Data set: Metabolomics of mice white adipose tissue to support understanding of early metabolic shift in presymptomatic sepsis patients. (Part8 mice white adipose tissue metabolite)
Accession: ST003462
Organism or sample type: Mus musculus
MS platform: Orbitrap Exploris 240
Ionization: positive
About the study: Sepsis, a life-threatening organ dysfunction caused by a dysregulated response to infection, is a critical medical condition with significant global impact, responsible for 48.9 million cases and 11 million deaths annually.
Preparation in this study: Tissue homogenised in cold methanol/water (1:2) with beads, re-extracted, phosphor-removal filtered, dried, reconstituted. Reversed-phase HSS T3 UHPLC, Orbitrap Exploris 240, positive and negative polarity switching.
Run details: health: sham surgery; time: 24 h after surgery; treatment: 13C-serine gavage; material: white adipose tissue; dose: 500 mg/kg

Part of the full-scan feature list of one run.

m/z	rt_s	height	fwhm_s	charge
296.158	372	7.8e5	3	-
214.051	372	6.9e5	3	-
185.128	372	6.8e5	2	-
561.804	372	6.0e5	3	2
329.224	372	5.4e5	3	-
174.058	372	4.5e5	3	-
661.634	372	4.0e5	3	-
541.649	372	4.0e5	2	-
473.240	372	3.9e5	3	-
209.138	372	3.8e5	3	-
499.299	372	3.4e5	3	-
413.233	372	3.2e5	3	-
150.058	372	3.0e5	3	-
332.128	372	2.7e5	3	-
440.211	372	2.5e5	5	-
418.229	372	2.2e5	5	-
590.322	372	1.9e5	3	-
689.369	372	1.8e5	3	-
410.719	372	1.3e6	3	2
289.116	372	1.1e6	3	-
472.769	372	1.1e6	3	2
374.872	372	6.6e5	3	3
636.873	372	5.9e5	3	3
294.145	372	5.7e5	3	-
382.226	372	5.5e5	3	2
764.248	372	4.2e5	3	-
764.048	372	4.0e5	4	-
393.727	372	3.8e5	2	-
636.708	372	3.7e5	3	2
443.717	372	3.6e5	3	-
637.375	372	2.9e5	3	-
726.025	372	2.8e5	3	3
547.895	372	2.6e5	3	-
550.184	372	2.5e5	3	-
529.346	372	2.0e5	7	-
759.388	372	1.7e5	7	-
455.256	372	1.7e5	3	-
472.325	372	1.6e5	5	-
799.983	372	1.5e5	4	-
373.245	373	1.6e6	3	-
